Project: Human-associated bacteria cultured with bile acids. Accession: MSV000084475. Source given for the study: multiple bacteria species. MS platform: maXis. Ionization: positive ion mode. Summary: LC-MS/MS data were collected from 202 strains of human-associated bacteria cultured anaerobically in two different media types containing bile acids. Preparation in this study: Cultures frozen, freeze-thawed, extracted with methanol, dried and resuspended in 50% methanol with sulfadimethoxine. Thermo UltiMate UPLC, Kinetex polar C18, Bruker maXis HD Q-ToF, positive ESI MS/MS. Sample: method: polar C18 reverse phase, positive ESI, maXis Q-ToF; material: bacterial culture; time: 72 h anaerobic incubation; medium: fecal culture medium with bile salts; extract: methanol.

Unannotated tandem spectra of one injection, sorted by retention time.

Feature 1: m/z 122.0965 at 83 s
mz 77.0389 abund 62
mz 78.9824 abund 7
mz 79.0549 abund 41
mz 81.0368 abund 9
mz 81.9380 abund 5
mz 84.0818 abund 5
mz 91.0546 abund 21
mz 93.0120 abund 7
mz 95.0502 abund 21
mz 96.9944 abund 6
mz 99.9488 abund 7
mz 102.0448 abund 8
mz 103.0547 abund 78
mz 104.0593 abund 7
mz 105.0446 abund 16
mz 105.0690 abund 100
mz 106.0724 abund 11
mz 119.0689 abund 9
mz 120.0882 abund 10

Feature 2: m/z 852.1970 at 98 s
mz 86.0950 abund 32
mz 211.0446 abund 5
mz 227.1393 abund 6
mz 229.0480 abund 8
mz 229.1554 abund 82
mz 230.1567 abund 8
mz 231.1714 abund 100
mz 231.8988 abund 5
mz 232.1720 abund 20
mz 289.0250 abund 5
mz 388.0701 abund 5
mz 403.1277 abund 6
mz 437.8354 abund 5
mz 466.1382 abund 5
mz 467.0753 abund 5
mz 510.1430 abund 6
mz 568.5685 abund 5
mz 622.0305 abund 28
mz 644.0078 abund 6
mz 646.0075 abund 6
mz 674.8608 abund 5
mz 691.9568 abund 7

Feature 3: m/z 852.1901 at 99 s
mz 86.0972 abund 54
mz 87.0607 abund 6
mz 116.0727 abund 10
mz 185.1651 abund 11
mz 197.1644 abund 6
mz 229.1552 abund 100
mz 230.1554 abund 28
mz 231.1708 abund 42
mz 232.1740 abund 15
mz 279.1395 abund 10
mz 301.1156 abund 6
mz 377.1558 abund 7
mz 406.1727 abund 6
mz 460.0255 abund 6
mz 511.2235 abund 5
mz 519.4769 abund 6
mz 622.0212 abund 22
mz 623.0267 abund 17
mz 644.0165 abund 10
mz 651.0992 abund 5
mz 657.0441 abund 5
mz 699.5744 abund 7

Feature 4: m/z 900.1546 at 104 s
mz 116.0703 abund 20
mz 136.0752 abund 23
mz 279.1346 abund 100
mz 280.1383 abund 13
mz 622.0229 abund 3
mz 681.5714 abund 4

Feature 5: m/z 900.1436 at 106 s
mz 116.0688 abund 41
mz 136.0752 abund 23
mz 258.0549 abund 3
mz 262.1089 abund 5
mz 279.1333 abund 100
mz 280.1376 abund 15
mz 655.6940 abund 3

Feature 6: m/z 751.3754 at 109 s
mz 86.0596 abund 12
mz 115.0893 abund 13
mz 127.0731 abund 13
mz 129.0531 abund 12
mz 129.1021 abund 13
mz 227.1585 abund 11
mz 260.9820 abund 18
mz 288.1522 abund 12
mz 301.1138 abund 11
mz 380.1499 abund 24
mz 389.0382 abund 14
mz 395.0424 abund 13
mz 451.1931 abund 11
mz 457.1321 abund 12
mz 469.2852 abund 26
mz 474.9701 abund 12
mz 526.3090 abund 11
mz 544.1289 abund 11
mz 568.3719 abund 16
mz 584.6344 abund 11
mz 636.5596 abund 22
mz 751.3770 abund 100

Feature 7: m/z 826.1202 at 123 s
mz 188.0704 abund 39
mz 189.0733 abund 6
mz 205.0969 abund 17
mz 206.1018 abund 4
mz 622.0278 abund 100
mz 623.0280 abund 17

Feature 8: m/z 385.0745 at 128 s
mz 84.0456 abund 7
mz 92.0151 abund 7
mz 102.9848 abund 7
mz 120.0129 abund 19
mz 120.9941 abund 14
mz 122.0272 abund 11
mz 128.0146 abund 7
mz 141.1009 abund 11
mz 146.0279 abund 12
mz 171.0740 abund 7
mz 176.0419 abund 15
mz 189.0760 abund 7
mz 192.0312 abund 100
mz 193.0355 abund 17
mz 194.0488 abund 13
mz 197.1308 abund 8
mz 201.1073 abund 8
mz 230.0871 abund 11
mz 267.0743 abund 8
mz 269.1676 abund 10
mz 283.0985 abund 10
mz 351.2848 abund 7

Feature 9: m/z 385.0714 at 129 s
mz 75.0068 abund 8
mz 100.0733 abund 7
mz 120.0099 abund 9
mz 120.9956 abund 9
mz 148.0417 abund 9
mz 160.0614 abund 7
mz 176.0352 abund 11
mz 187.9812 abund 6
mz 188.0742 abund 10
mz 192.0316 abund 100
mz 194.0488 abund 17
mz 195.0729 abund 6
mz 202.1342 abund 7
mz 234.0692 abund 6
mz 252.0764 abund 9
mz 264.1320 abund 6
mz 283.9496 abund 6
mz 295.9947 abund 6
mz 300.8836 abund 7
mz 327.0934 abund 7
mz 347.0248 abund 6
mz 353.1974 abund 7

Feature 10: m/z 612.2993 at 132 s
mz 86.0587 abund 26
mz 155.0813 abund 19
mz 171.0816 abund 34
mz 189.0874 abund 24
mz 268.1222 abund 18
mz 286.1383 abund 100
mz 287.1391 abund 26
mz 288.1451 abund 13
mz 343.1596 abund 17
mz 344.1639 abund 13
mz 399.8186 abund 10
mz 425.0176 abund 13
mz 442.1968 abund 12
mz 448.2133 abund 9
mz 452.1996 abund 14
mz 453.2280 abund 10
mz 456.2089 abund 81
mz 457.2156 abund 10
mz 458.2166 abund 12
mz 511.4670 abund 12
mz 579.7726 abund 9
mz 612.2927 abund 12

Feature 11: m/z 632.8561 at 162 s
mz 86.0968 abund 87
mz 116.0727 abund 76
mz 169.1339 abund 40
mz 182.0280 abund 33
mz 185.1639 abund 38
mz 197.1302 abund 41
mz 199.1067 abund 73
mz 209.0937 abund 86
mz 210.0946 abund 32
mz 213.1611 abund 76
mz 227.1030 abund 74
mz 280.1687 abund 100
mz 308.1634 abund 51
mz 310.2092 abund 34
mz 336.2049 abund 33
mz 367.2345 abund 44
mz 385.2307 abund 45
mz 393.2444 abund 66
mz 394.2514 abund 33
mz 410.2508 abund 36
mz 433.2082 abund 32
mz 478.2731 abund 46

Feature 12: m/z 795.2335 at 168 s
mz 116.0694 abund 8
mz 120.0811 abund 6
mz 129.1031 abund 7
mz 156.0793 abund 8
mz 245.1006 abund 5
mz 260.0938 abund 6
mz 261.1211 abund 5
mz 328.3876 abund 6
mz 329.0688 abund 6
mz 339.2182 abund 6
mz 376.1230 abund 5
mz 465.2296 abund 5
mz 500.3588 abund 6
mz 544.5848 abund 5
mz 607.7701 abund 5
mz 633.1796 abund 5
mz 681.2515 abund 5
mz 709.3015 abund 5
mz 729.9275 abund 8
mz 752.8026 abund 5
mz 760.9080 abund 6
mz 795.2326 abund 100

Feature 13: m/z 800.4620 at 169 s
mz 85.0338 abund 6
mz 86.0963 abund 15
mz 90.0575 abund 6
mz 182.0237 abund 9
mz 213.1236 abund 100
mz 214.1288 abund 8
mz 216.1452 abund 6
mz 250.1223 abund 6
mz 298.1356 abund 8
mz 332.1458 abund 9
mz 339.1682 abund 6
mz 358.1757 abund 6
mz 426.2313 abund 7
mz 460.0587 abund 6
mz 595.8296 abund 7
mz 602.9271 abund 8
mz 605.2643 abund 8
mz 629.8575 abund 7
mz 637.3381 abund 6
mz 645.3611 abund 7
mz 682.3680 abund 6
mz 738.8073 abund 7

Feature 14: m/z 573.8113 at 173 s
mz 110.0686 abund 19
mz 116.0702 abund 100
mz 143.0831 abund 6
mz 172.0835 abund 7
mz 187.1073 abund 29
mz 188.1135 abund 12
mz 212.1481 abund 8
mz 213.1554 abund 12
mz 215.0993 abund 12
mz 223.1240 abund 7
mz 223.1552 abund 12
mz 247.1346 abund 6
mz 269.1595 abund 6
mz 344.1536 abund 7
mz 357.6761 abund 6
mz 430.2084 abund 7
mz 439.0573 abund 6
mz 448.2280 abund 10
mz 458.1932 abund 10
mz 493.9223 abund 7
mz 559.5638 abund 7
mz 571.2671 abund 6

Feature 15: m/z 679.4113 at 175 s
mz 129.0593 abund 9
mz 136.0728 abund 10
mz 208.1034 abund 8
mz 211.1434 abund 9
mz 213.1237 abund 100
mz 229.1165 abund 9
mz 239.1246 abund 12
mz 305.1445 abund 8
mz 352.9998 abund 9
mz 369.0758 abund 8
mz 490.0039 abund 7
mz 503.7838 abund 7
mz 509.8228 abund 10
mz 514.2572 abund 12
mz 524.8860 abund 9
mz 533.7308 abund 8
mz 570.2878 abund 8
mz 591.8203 abund 8
mz 633.8085 abund 7
mz 663.7599 abund 8
mz 671.7032 abund 8
mz 676.2448 abund 12

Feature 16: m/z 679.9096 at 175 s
mz 116.0714 abund 15
mz 136.0752 abund 9
mz 174.0568 abund 10
mz 183.1506 abund 15
mz 211.1459 abund 11
mz 213.1250 abund 100
mz 214.1279 abund 29
mz 215.1069 abund 9
mz 215.1357 abund 11
mz 237.1974 abund 9
mz 268.1992 abund 10
mz 294.1399 abund 10
mz 337.1731 abund 9
mz 400.2650 abund 10
mz 409.2557 abund 11
mz 455.4547 abund 9
mz 474.2783 abund 12
mz 521.7362 abund 10
mz 534.2783 abund 9
mz 634.6981 abund 10
mz 639.3477 abund 12
mz 650.3890 abund 11

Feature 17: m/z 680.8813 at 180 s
mz 86.0958 abund 15
mz 110.0721 abund 17
mz 116.0718 abund 58
mz 142.1208 abund 16
mz 169.1361 abund 29
mz 187.1430 abund 22
mz 197.1262 abund 12
mz 213.1219 abund 100
mz 214.1277 abund 28
mz 310.2111 abund 21
mz 312.1624 abund 11
mz 326.2043 abund 12
mz 340.1694 abund 12
mz 371.1935 abund 11
mz 437.2082 abund 12
mz 451.1075 abund 12
mz 490.3092 abund 11
mz 552.7940 abund 12
mz 579.2320 abund 12
mz 615.0378 abund 12
mz 619.2227 abund 12
mz 626.3431 abund 13

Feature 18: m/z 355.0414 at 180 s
mz 86.0972 abund 33
mz 152.0206 abund 14
mz 207.0284 abund 29
mz 217.0406 abund 21
mz 232.0509 abund 17
mz 233.0366 abund 23
mz 234.0463 abund 35
mz 235.0488 abund 14
mz 237.0328 abund 18
mz 247.0175 abund 22
mz 250.1136 abund 19
mz 252.0288 abund 95
mz 253.0094 abund 44
mz 263.0443 abund 14
mz 265.0298 abund 100
mz 266.0289 abund 38
mz 267.0261 abund 33
mz 278.0764 abund 16
mz 281.0573 abund 32
mz 308.0455 abund 19
mz 309.0388 abund 45
mz 311.0475 abund 27

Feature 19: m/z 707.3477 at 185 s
mz 86.0965 abund 9
mz 173.0933 abund 9
mz 270.1468 abund 7
mz 407.0458 abund 9
mz 484.5422 abund 7
mz 490.2383 abund 7
mz 518.2766 abund 9
mz 545.0953 abund 8
mz 545.8674 abund 8
mz 557.9188 abund 7
mz 567.2089 abund 8
mz 590.3147 abund 8
mz 636.3147 abund 9
mz 644.0118 abund 8
mz 645.0188 abund 11
mz 648.3444 abund 7
mz 650.8273 abund 7
mz 659.8117 abund 10
mz 698.3354 abund 7
mz 698.8326 abund 8
mz 699.3287 abund 7
mz 707.3478 abund 100

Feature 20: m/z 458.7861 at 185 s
mz 84.0434 abund 12
mz 130.0882 abund 11
mz 200.1407 abund 33
mz 226.0889 abund 11
mz 229.1528 abund 72
mz 233.1436 abund 16
mz 256.9430 abund 12
mz 258.1271 abund 15
mz 261.1383 abund 14
mz 289.0862 abund 12
mz 291.0826 abund 14
mz 309.9485 abund 13
mz 319.0422 abund 12
mz 321.2213 abund 13
mz 324.1396 abund 12
mz 334.9459 abund 15
mz 335.2204 abund 13
mz 337.3881 abund 13
mz 365.1533 abund 16
mz 365.1917 abund 100
mz 378.0800 abund 18
mz 406.1818 abund 14

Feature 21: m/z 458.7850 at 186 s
mz 86.0622 abund 13
mz 86.0965 abund 25
mz 110.0674 abund 25
mz 122.0220 abund 13
mz 196.0640 abund 12
mz 196.1113 abund 13
mz 223.1553 abund 20
mz 229.1540 abund 100
mz 243.1953 abund 13
mz 303.1117 abund 12
mz 321.2027 abund 13
mz 338.2073 abund 13
mz 346.2191 abund 12
mz 347.1806 abund 37
mz 358.0745 abund 12
mz 365.1889 abund 27
mz 365.2290 abund 12
mz 366.2043 abund 28
mz 382.9390 abund 13
mz 393.0808 abund 18
mz 398.0834 abund 13
mz 419.1190 abund 13

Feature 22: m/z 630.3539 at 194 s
mz 127.0509 abund 7
mz 183.1503 abund 9
mz 185.1295 abund 6
mz 187.1081 abund 17
mz 229.1557 abund 100
mz 230.1643 abund 11
mz 236.0630 abund 8
mz 273.1237 abund 8
mz 312.1382 abund 8
mz 339.9087 abund 6
mz 342.2319 abund 10
mz 366.2525 abund 6
mz 419.2245 abund 7
mz 429.0904 abund 7
mz 438.3888 abund 6
mz 467.8095 abund 6
mz 489.9657 abund 7
mz 502.2830 abund 10
mz 502.6674 abund 7
mz 562.9330 abund 8
mz 564.8091 abund 7
mz 622.8261 abund 7

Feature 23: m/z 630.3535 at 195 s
mz 110.0715 abund 14
mz 187.1081 abund 29
mz 188.1092 abund 5
mz 215.1003 abund 8
mz 229.1551 abund 100
mz 230.1587 abund 18
mz 251.1503 abund 3
mz 344.1481 abund 5
mz 458.1952 abund 7
mz 461.2520 abund 3
mz 543.2759 abund 5
mz 571.2847 abund 6
mz 607.3130 abund 3

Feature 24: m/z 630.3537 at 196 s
mz 110.0725 abund 4
mz 187.1080 abund 19
mz 215.1037 abund 4
mz 229.1553 abund 100
mz 230.1578 abund 11
mz 251.1507 abund 5
mz 458.1952 abund 4
mz 461.2857 abund 4
mz 607.3253 abund 3

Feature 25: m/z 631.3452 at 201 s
mz 86.0953 abund 5
mz 110.0709 abund 11
mz 170.0810 abund 4
mz 187.1086 abund 35
mz 215.1051 abund 9
mz 229.1547 abund 100
mz 230.1589 abund 15
mz 231.1661 abund 3
mz 251.1490 abund 7
mz 320.1679 abund 5
mz 366.1643 abund 5
mz 411.7248 abund 3
mz 459.1652 abund 4
mz 495.2257 abund 4
mz 522.2479 abund 3
mz 544.2650 abund 3
mz 565.2996 abund 3
mz 580.3067 abund 3
mz 590.2869 abund 3
mz 608.3101 abund 6
mz 622.0376 abund 3

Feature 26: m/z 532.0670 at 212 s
mz 94.0650 abund 12
mz 147.9528 abund 12
mz 182.0267 abund 100
mz 183.0287 abund 22
mz 196.9018 abund 7
mz 198.9048 abund 7
mz 219.0448 abund 11
mz 266.9116 abund 10
mz 266.9632 abund 10
mz 275.1439 abund 7
mz 276.0199 abund 8
mz 277.9929 abund 10
mz 286.0741 abund 9
mz 333.0126 abund 7
mz 333.1089 abund 8
mz 345.7909 abund 7
mz 357.0844 abund 9
mz 364.1068 abund 7
mz 395.0043 abund 8
mz 402.0378 abund 7
mz 411.1078 abund 11
mz 532.0663 abund 8

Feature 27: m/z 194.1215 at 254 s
mz 76.9304 abund 5
mz 84.9599 abund 9
mz 98.9559 abund 7
mz 105.0704 abund 12
mz 107.0491 abund 34
mz 108.0561 abund 6
mz 110.0098 abund 7
mz 113.9425 abund 6
mz 120.9710 abund 9
mz 135.0432 abund 100
mz 136.0477 abund 15
mz 150.8972 abund 6
mz 154.9376 abund 4
mz 167.9166 abund 5
mz 177.9044 abund 5
mz 186.9388 abund 8
mz 190.9249 abund 5

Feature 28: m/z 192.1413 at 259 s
mz 83.0614 abund 5
mz 84.9594 abund 12
mz 90.9040 abund 8
mz 105.0688 abund 5
mz 106.0685 abund 6
mz 107.0488 abund 36
mz 107.9389 abund 6
mz 115.0061 abund 5
mz 129.0675 abund 7
mz 131.9750 abund 6
mz 133.0201 abund 7
mz 133.9928 abund 9
mz 135.0443 abund 100
mz 139.8809 abund 6
mz 141.9716 abund 6
mz 146.9679 abund 6
mz 155.9637 abund 5
mz 162.9008 abund 5
mz 163.9101 abund 8
mz 168.9217 abund 5
mz 177.9143 abund 7
mz 188.9203 abund 6

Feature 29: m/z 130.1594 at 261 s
mz 76.9819 abund 4
mz 80.9943 abund 8
mz 82.0104 abund 4
mz 82.0637 abund 4
mz 85.0069 abund 4
mz 86.0034 abund 4
mz 89.9391 abund 7
mz 90.9028 abund 100
mz 90.9470 abund 12
mz 95.0511 abund 6
mz 97.0079 abund 8
mz 100.9422 abund 6
mz 102.9459 abund 4
mz 103.9950 abund 7
mz 108.9146 abund 18
mz 113.0271 abund 4
mz 113.9639 abund 16
mz 115.9422 abund 5
mz 115.9637 abund 9
mz 116.0615 abund 4
mz 118.9202 abund 16
mz 122.9659 abund 5

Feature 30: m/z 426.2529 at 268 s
mz 175.1091 abund 5
mz 225.1606 abund 4
mz 227.1431 abund 8
mz 241.1597 abund 5
mz 245.1558 abund 14
mz 271.1680 abund 16
mz 272.1721 abund 6
mz 285.1852 abund 7
mz 297.1838 abund 6
mz 317.2232 abund 9
mz 335.2348 abund 41
mz 336.2397 abund 20
mz 353.2462 abund 100
mz 354.2527 abund 29
mz 371.2581 abund 44
mz 372.2587 abund 9
mz 390.2336 abund 5
mz 399.2376 abund 9
mz 408.2437 abund 5
mz 409.2053 abund 10
mz 417.2417 abund 6
mz 426.2510 abund 8

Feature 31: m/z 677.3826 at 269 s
mz 245.1557 abund 22
mz 335.2306 abund 35
mz 353.2462 abund 52
mz 371.2607 abund 18
mz 372.2561 abund 30
mz 389.2665 abund 35
mz 390.2668 abund 42
mz 408.2447 abund 34
mz 417.2452 abund 25
mz 417.7484 abund 20
mz 425.7462 abund 20
mz 426.2530 abund 67
mz 426.7498 abund 100
mz 427.2616 abund 23
mz 429.2579 abund 17
mz 481.2425 abund 26
mz 491.6960 abund 18
mz 568.7277 abund 18
mz 590.1899 abund 17
mz 629.3880 abund 41
mz 629.8728 abund 19
mz 656.3503 abund 16

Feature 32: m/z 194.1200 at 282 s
mz 85.9459 abund 10
mz 107.0494 abund 41
mz 108.0515 abund 4
mz 135.0440 abund 100
mz 148.9777 abund 4
mz 150.9135 abund 4
mz 154.9400 abund 4
mz 159.9681 abund 4
mz 166.9140 abund 6
mz 166.9683 abund 4
mz 169.9221 abund 3
mz 170.9126 abund 5
mz 172.9168 abund 4
mz 186.9368 abund 4

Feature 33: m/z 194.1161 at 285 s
mz 90.9014 abund 8
mz 95.0616 abund 8
mz 97.9851 abund 9
mz 103.0546 abund 8
mz 104.9852 abund 9
mz 107.0493 abund 87
mz 107.9332 abund 8
mz 135.0443 abund 100
mz 136.0389 abund 7
mz 150.9381 abund 7
mz 152.9009 abund 5
mz 152.9370 abund 11
mz 164.8998 abund 5
mz 168.9236 abund 11
mz 169.9856 abund 12
mz 185.0104 abund 8
mz 186.9177 abund 7

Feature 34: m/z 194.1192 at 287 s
mz 84.9594 abund 11
mz 85.9447 abund 5
mz 90.9018 abund 5
mz 90.9465 abund 4
mz 98.9876 abund 8
mz 107.0478 abund 48
mz 113.9326 abund 6
mz 115.0041 abund 6
mz 135.0439 abund 100
mz 135.0865 abund 6
mz 136.0497 abund 10
mz 148.0224 abund 4
mz 175.9250 abund 6
mz 180.9459 abund 7
mz 186.9341 abund 5
mz 188.9238 abund 11

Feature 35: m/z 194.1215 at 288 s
mz 79.0519 abund 4
mz 84.9600 abund 10
mz 96.0885 abund 4
mz 102.0114 abund 3
mz 105.0672 abund 4
mz 105.9554 abund 4
mz 107.0487 abund 47
mz 108.1101 abund 4
mz 113.9376 abund 4
mz 113.9625 abund 4
mz 118.9197 abund 6
mz 124.1111 abund 5
mz 125.9474 abund 4
mz 134.0561 abund 7
mz 135.0447 abund 100
mz 136.0479 abund 9
mz 136.9353 abund 3
mz 155.8799 abund 5
mz 166.9112 abund 4
mz 170.9145 abund 5
mz 178.8999 abund 4
mz 194.1186 abund 3

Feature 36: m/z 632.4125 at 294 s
mz 245.1522 abund 4
mz 337.2525 abund 4
mz 355.2633 abund 100
mz 356.2659 abund 30
mz 373.2733 abund 25
mz 374.2808 abund 5
mz 428.2674 abund 3
mz 428.7671 abund 4
mz 431.2779 abund 9
mz 437.2708 abund 3
mz 447.2422 abund 13
mz 448.2420 abund 4
mz 465.2507 abund 27
mz 466.2581 abund 5

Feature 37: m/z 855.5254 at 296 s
mz 197.1196 abund 11
mz 346.1245 abund 11
mz 368.2018 abund 11
mz 446.1754 abund 10
mz 447.2424 abund 56
mz 448.2428 abund 18
mz 458.2419 abund 10
mz 459.8751 abund 14
mz 460.6534 abund 11
mz 465.2550 abund 100
mz 466.2506 abund 10
mz 483.2657 abund 29
mz 484.2661 abund 11
mz 501.2501 abund 10
mz 600.7997 abund 10
mz 609.6746 abund 10
mz 632.0059 abund 10
mz 651.9014 abund 10
mz 722.0114 abund 10
mz 726.5335 abund 10
mz 850.8718 abund 12
mz 855.5243 abund 98

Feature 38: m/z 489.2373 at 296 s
mz 80.9498 abund 19
mz 193.9733 abund 13
mz 319.0838 abund 12
mz 337.2462 abund 12
mz 359.9579 abund 11
mz 375.1745 abund 13
mz 375.2232 abund 13
mz 411.1974 abund 11
mz 430.2330 abund 11
mz 431.2772 abund 31
mz 433.2387 abund 15
mz 434.2407 abund 15
mz 447.2502 abund 61
mz 451.2321 abund 13
mz 453.2593 abund 63
mz 454.2567 abund 31
mz 456.2398 abund 29
mz 463.2303 abund 14
mz 465.2518 abund 100
mz 466.2641 abund 33
mz 483.2549 abund 19
mz 489.2393 abund 15

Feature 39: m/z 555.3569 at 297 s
mz 95.0838 abund 11
mz 99.9846 abund 17
mz 109.1014 abund 15
mz 135.1184 abund 21
mz 149.0961 abund 17
mz 175.1560 abund 11
mz 189.1691 abund 18
mz 195.1332 abund 15
mz 220.1040 abund 13
mz 252.0830 abund 14
mz 301.2177 abund 14
mz 339.2817 abund 14
mz 355.2686 abund 21
mz 356.2635 abund 19
mz 357.2813 abund 100
mz 358.2830 abund 32
mz 411.4930 abund 12
mz 439.0414 abund 13
mz 444.2269 abund 12
mz 447.2397 abund 13
mz 500.1424 abund 15
mz 503.7422 abund 12

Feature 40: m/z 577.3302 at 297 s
mz 152.0698 abund 13
mz 169.0954 abund 13
mz 255.1587 abund 10
mz 302.0814 abund 12
mz 337.0503 abund 16
mz 355.2588 abund 22
mz 375.1151 abund 14
mz 390.0206 abund 10
mz 406.9025 abund 12
mz 408.1984 abund 12
mz 428.1364 abund 10
mz 429.2320 abund 12
mz 438.7385 abund 10
mz 447.2494 abund 18
mz 452.0872 abund 11
mz 465.2593 abund 15
mz 474.1902 abund 13
mz 487.2014 abund 11
mz 497.6766 abund 11
mz 534.6653 abund 13
mz 567.1989 abund 12
mz 577.3293 abund 100

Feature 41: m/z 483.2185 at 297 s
mz 150.0217 abund 16
mz 190.9566 abund 11
mz 313.1459 abund 14
mz 314.2824 abund 13
mz 348.6696 abund 12
mz 355.2674 abund 29
mz 368.2358 abund 12
mz 373.2781 abund 13
mz 411.7265 abund 13
mz 426.1181 abund 11
mz 429.2249 abund 19
mz 429.6559 abund 11
mz 429.7039 abund 15
mz 431.2745 abund 34
mz 433.2393 abund 17
mz 438.7349 abund 12
mz 447.2422 abund 52
mz 448.2359 abund 37
mz 456.2378 abund 13
mz 456.7654 abund 17
mz 465.2538 abund 100
mz 466.2499 abund 15

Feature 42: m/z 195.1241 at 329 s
mz 84.9574 abund 9
mz 97.0746 abund 6
mz 97.9671 abund 10
mz 98.0601 abund 8
mz 107.0493 abund 68
mz 108.0538 abund 8
mz 109.9294 abund 13
mz 113.9108 abund 7
mz 121.1037 abund 10
mz 125.0684 abund 15
mz 134.0966 abund 10
mz 135.0440 abund 100
mz 136.0443 abund 12
mz 145.9013 abund 11
mz 150.9830 abund 7
mz 167.9208 abund 23
mz 173.8906 abund 7
mz 190.9678 abund 10

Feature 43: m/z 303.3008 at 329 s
mz 95.0833 abund 10
mz 96.0883 abund 8
mz 125.1290 abund 8
mz 137.1339 abund 8
mz 138.8297 abund 9
mz 165.0517 abund 10
mz 197.8945 abund 9
mz 207.0401 abund 11
mz 208.0135 abund 11
mz 226.9705 abund 8
mz 227.1833 abund 8
mz 227.8752 abund 7
mz 240.2676 abund 13
mz 248.8750 abund 7
mz 254.2819 abund 54
mz 255.2835 abund 15
mz 266.2856 abund 39
mz 276.9900 abund 7
mz 284.2939 abund 100
mz 285.2979 abund 20
mz 286.2952 abund 7
mz 299.1369 abund 10

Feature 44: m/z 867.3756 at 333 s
mz 158.9641 abund 4
mz 265.9583 abund 4
mz 347.8047 abund 4
mz 453.1661 abund 100
mz 454.1693 abund 35
mz 455.1606 abund 11
mz 460.1662 abund 3
mz 496.9015 abund 3
mz 498.9840 abund 3
mz 592.0790 abund 4
mz 597.9659 abund 3
mz 769.8821 abund 4

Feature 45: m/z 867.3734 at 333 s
mz 86.0972 abund 4
mz 215.1283 abund 5
mz 275.1335 abund 4
mz 336.8523 abund 4
mz 419.9881 abund 4
mz 453.1667 abund 100
mz 454.1693 abund 24
mz 455.1677 abund 11
mz 457.1553 abund 4
mz 464.5057 abund 6
mz 493.0530 abund 4
mz 506.0697 abund 4
mz 517.8430 abund 4
mz 522.7295 abund 5
mz 541.0160 abund 5
mz 545.3179 abund 5
mz 597.4682 abund 5
mz 630.7405 abund 4
mz 645.3634 abund 4
mz 654.4824 abund 4
mz 801.9352 abund 4
mz 814.7601 abund 4

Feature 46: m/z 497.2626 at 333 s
mz 83.0605 abund 18
mz 84.0632 abund 16
mz 86.0614 abund 8
mz 98.9752 abund 20
mz 143.0003 abund 12
mz 157.0189 abund 10
mz 160.9290 abund 8
mz 160.9641 abund 8
mz 197.0841 abund 8
mz 198.9218 abund 10
mz 252.9380 abund 8
mz 253.0260 abund 8
mz 283.0892 abund 15
mz 315.8033 abund 8
mz 321.0546 abund 10
mz 327.1320 abund 9
mz 358.8878 abund 9
mz 377.0736 abund 8
mz 412.0649 abund 8
mz 437.1952 abund 100
mz 438.1911 abund 9
mz 439.1978 abund 16

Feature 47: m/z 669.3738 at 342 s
mz 82.9485 abund 10
mz 115.9627 abund 10
mz 180.9290 abund 8
mz 184.0464 abund 8
mz 196.9135 abund 13
mz 265.1890 abund 9
mz 316.9100 abund 10
mz 327.8547 abund 8
mz 336.1766 abund 13
mz 433.0943 abund 9
mz 438.2015 abund 9
mz 438.9526 abund 12
mz 491.7909 abund 8
mz 494.9641 abund 9
mz 507.0036 abund 8
mz 518.7413 abund 9
mz 537.8450 abund 11
mz 584.9869 abund 11
mz 602.9501 abund 10
mz 607.1509 abund 8
mz 627.0941 abund 8
mz 669.3743 abund 100

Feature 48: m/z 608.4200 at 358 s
mz 147.1152 abund 3
mz 195.1375 abund 3
mz 357.2796 abund 100
mz 358.2835 abund 26
mz 359.2833 abund 5
mz 403.2665 abund 4
mz 431.2480 abund 14
mz 432.2538 abund 4
mz 449.2572 abund 21
mz 450.2551 abund 4
mz 467.2660 abund 11
mz 608.4160 abund 6

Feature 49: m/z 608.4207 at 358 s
mz 261.1855 abund 4
mz 339.2703 abund 6
mz 357.2791 abund 100
mz 358.2830 abund 23
mz 394.7656 abund 3
mz 403.2686 abund 6
mz 412.2729 abund 4
mz 431.2476 abund 14
mz 432.2579 abund 4
mz 449.2563 abund 18
mz 450.2577 abund 11
mz 467.2663 abund 10

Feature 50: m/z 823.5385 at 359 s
mz 333.1987 abund 7
mz 340.2695 abund 5
mz 357.2733 abund 9
mz 358.2884 abund 12
mz 408.0872 abund 5
mz 411.2085 abund 6
mz 424.1692 abund 6
mz 431.2475 abund 23
mz 431.2883 abund 8
mz 434.2027 abund 6
mz 434.3073 abund 7
mz 437.1954 abund 11
mz 467.2573 abund 9
mz 527.1970 abund 6
mz 608.3829 abund 9
mz 610.3748 abund 6
mz 622.9803 abund 6
mz 627.3918 abund 16
mz 627.8929 abund 8
mz 628.3906 abund 11
mz 729.2882 abund 6
mz 823.5325 abund 100

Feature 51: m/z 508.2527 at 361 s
mz 255.2071 abund 8
mz 262.0070 abund 7
mz 292.7538 abund 7
mz 296.8587 abund 7
mz 314.7912 abund 8
mz 335.1670 abund 8
mz 357.2814 abund 21
mz 371.8520 abund 8
mz 395.6906 abund 7
mz 411.1945 abund 26
mz 413.2380 abund 21
mz 415.2848 abund 18
mz 424.1967 abund 7
mz 425.2098 abund 8
mz 430.2029 abund 12
mz 431.2458 abund 100
mz 431.7252 abund 7
mz 432.2409 abund 16
mz 449.2555 abund 73
mz 450.2686 abund 13
mz 467.2598 abund 45
mz 468.2643 abund 19

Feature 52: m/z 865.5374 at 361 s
mz 80.9483 abund 14
mz 231.9340 abund 12
mz 356.2787 abund 12
mz 400.0739 abund 12
mz 409.1855 abund 11
mz 416.2891 abund 11
mz 437.2660 abund 46
mz 438.2617 abund 12
mz 439.1899 abund 15
mz 449.2600 abund 14
mz 457.7279 abund 14
mz 472.2426 abund 11
mz 473.2400 abund 94
mz 474.2382 abund 34
mz 475.2358 abund 100
mz 476.2516 abund 13
mz 499.7843 abund 11
mz 527.1708 abund 12
mz 539.0470 abund 11
mz 677.6187 abund 11
mz 729.1030 abund 13
mz 823.5165 abund 12

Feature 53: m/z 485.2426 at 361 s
mz 133.0875 abund 7
mz 215.1695 abund 9
mz 217.1965 abund 8
mz 229.1921 abund 6
mz 262.0124 abund 11
mz 329.0248 abund 8
mz 368.1757 abund 7
mz 402.1940 abund 8
mz 409.1812 abund 11
mz 410.1949 abund 23
mz 411.1996 abund 58
mz 411.4052 abund 11
mz 412.1620 abund 7
mz 413.1855 abund 14
mz 413.2365 abund 7
mz 425.1990 abund 18
mz 428.1978 abund 12
mz 429.2041 abund 33
mz 430.2192 abund 14
mz 437.2625 abund 100
mz 438.2645 abund 11
mz 455.2701 abund 8

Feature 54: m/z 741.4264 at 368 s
mz 104.1049 abund 11
mz 115.9602 abund 11
mz 129.0925 abund 16
mz 229.0448 abund 12
mz 237.0664 abund 11
mz 288.1529 abund 12
mz 301.0979 abund 12
mz 372.1235 abund 10
mz 393.8184 abund 10
mz 418.9826 abund 11
mz 429.2436 abund 12
mz 432.2540 abund 12
mz 437.2069 abund 12
mz 441.6617 abund 10
mz 466.4204 abund 14
mz 567.7343 abund 11
mz 642.6770 abund 11
mz 647.5139 abund 14
mz 677.3665 abund 10
mz 678.2181 abund 12
mz 689.6339 abund 11
mz 741.4238 abund 100

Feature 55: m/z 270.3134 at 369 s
mz 102.1282 abund 6
mz 105.9353 abund 5
mz 114.1304 abund 7
mz 136.9358 abund 7
mz 162.0659 abund 5
mz 169.8369 abund 5
mz 173.1315 abund 6
mz 185.8945 abund 6
mz 186.2218 abund 41
mz 186.9305 abund 5
mz 191.1081 abund 4
mz 199.9692 abund 5
mz 206.0174 abund 4
mz 210.0959 abund 6
mz 210.9524 abund 4
mz 211.1367 abund 6
mz 219.1124 abund 5
mz 234.0990 abund 5
mz 235.1373 abund 4
mz 254.2459 abund 4
mz 268.2586 abund 4
mz 270.3158 abund 100

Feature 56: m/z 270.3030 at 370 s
mz 91.0565 abund 16
mz 94.9959 abund 12
mz 95.0845 abund 13
mz 120.0116 abund 20
mz 136.9350 abund 14
mz 175.0066 abund 13
mz 179.0580 abund 17
mz 181.0999 abund 12
mz 186.2197 abund 100
mz 194.2094 abund 12
mz 200.8725 abund 12
mz 204.1241 abund 15
mz 208.8601 abund 13
mz 222.1384 abund 17
mz 222.9134 abund 16
mz 235.0644 abund 11
mz 259.1027 abund 14

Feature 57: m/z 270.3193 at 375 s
mz 98.9875 abund 8
mz 112.9931 abund 5
mz 115.0528 abund 5
mz 121.0207 abund 8
mz 134.9434 abund 5
mz 134.9851 abund 7
mz 148.0876 abund 7
mz 149.9487 abund 5
mz 151.0247 abund 8
mz 167.1460 abund 5
mz 184.1147 abund 11
mz 186.2240 abund 40
mz 187.0897 abund 4
mz 191.0830 abund 5
mz 199.8770 abund 8
mz 199.9919 abund 7
mz 233.8540 abund 9
mz 245.0809 abund 4
mz 257.9341 abund 6
mz 270.3170 abund 100

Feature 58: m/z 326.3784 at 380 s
mz 83.0837 abund 7
mz 103.0538 abund 6
mz 119.0538 abund 5
mz 123.1151 abund 5
mz 167.0944 abund 5
mz 172.9873 abund 8
mz 179.0817 abund 6
mz 184.2024 abund 5
mz 186.0167 abund 8
mz 186.2225 abund 13
mz 187.2243 abund 11
mz 188.2213 abund 7
mz 192.8752 abund 5
mz 194.0767 abund 8
mz 207.1720 abund 6
mz 209.1208 abund 7
mz 217.0051 abund 5
mz 224.0516 abund 6
mz 245.0169 abund 6
mz 307.8619 abund 6
mz 310.3153 abund 9
mz 326.3811 abund 100

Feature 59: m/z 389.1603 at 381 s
mz 78.9866 abund 12
mz 91.0548 abund 28
mz 115.0369 abund 10
mz 167.0891 abund 19
mz 175.0405 abund 12
mz 211.0234 abund 71
mz 212.0276 abund 15
mz 219.0187 abund 12
mz 226.1668 abund 13
mz 229.0335 abund 79
mz 233.1419 abund 14
mz 238.1690 abund 12
mz 247.0451 abund 100
mz 248.0473 abund 22
mz 264.8961 abund 12
mz 265.0464 abund 11
mz 271.0857 abund 10
mz 287.0537 abund 34
mz 288.0559 abund 12
mz 305.0686 abund 50
mz 323.0734 abund 51
mz 347.2027 abund 12

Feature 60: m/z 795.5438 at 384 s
mz 116.9714 abund 8
mz 117.9560 abund 8
mz 184.0771 abund 65
mz 184.1626 abund 6
mz 185.0729 abund 8
mz 211.0913 abund 7
mz 264.2733 abund 15
mz 270.8821 abund 7
mz 274.2108 abund 8
mz 302.8178 abund 7
mz 312.2933 abund 12
mz 337.2751 abund 6
mz 342.8157 abund 8
mz 416.7970 abund 8
mz 417.8940 abund 8
mz 451.0922 abund 7
mz 461.1837 abund 8
mz 577.9094 abund 8
mz 606.5513 abund 11
mz 701.6450 abund 7
mz 731.0338 abund 8
mz 795.5447 abund 100

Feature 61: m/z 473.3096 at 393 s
mz 80.9485 abund 16
mz 97.9537 abund 8
mz 150.0941 abund 9
mz 169.9324 abund 9
mz 172.9595 abund 8
mz 177.9820 abund 6
mz 185.0280 abund 14
mz 187.8932 abund 9
mz 204.9572 abund 12
mz 225.8836 abund 7
mz 232.9357 abund 7
mz 262.9248 abund 7
mz 295.6844 abund 8
mz 325.1940 abund 8
mz 326.1689 abund 7
mz 334.8093 abund 6
mz 336.9863 abund 7
mz 421.2278 abund 6
mz 429.2977 abund 6
mz 471.2961 abund 9
mz 471.3940 abund 11
mz 473.3100 abund 100

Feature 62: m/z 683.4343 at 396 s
mz 135.1150 abund 5
mz 190.9028 abund 9
mz 219.9258 abund 6
mz 242.8491 abund 7
mz 283.9955 abund 6
mz 287.9121 abund 6
mz 304.0916 abund 7
mz 307.6849 abund 8
mz 341.3029 abund 7
mz 344.7646 abund 7
mz 346.7885 abund 6
mz 346.9197 abund 6
mz 352.2525 abund 9
mz 402.9734 abund 5
mz 406.2051 abund 8
mz 414.7671 abund 8
mz 567.0742 abund 5
mz 571.4033 abund 6
mz 597.3336 abund 7
mz 644.4505 abund 7
mz 663.3608 abund 6
mz 683.4376 abund 100

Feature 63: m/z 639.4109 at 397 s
mz 101.0579 abund 6
mz 217.1073 abund 5
mz 227.0944 abund 4
mz 252.8779 abund 4
mz 257.0998 abund 5
mz 265.0881 abund 4
mz 265.2719 abund 4
mz 300.0017 abund 5
mz 301.1507 abund 5
mz 341.2249 abund 5
mz 369.2022 abund 4
mz 389.0767 abund 5
mz 411.2481 abund 5
mz 413.2696 abund 4
mz 445.1797 abund 7
mz 464.6853 abund 4
mz 481.2956 abund 4
mz 537.1806 abund 4
mz 552.6738 abund 4
mz 555.0763 abund 5
mz 585.1316 abund 4
mz 639.4065 abund 100
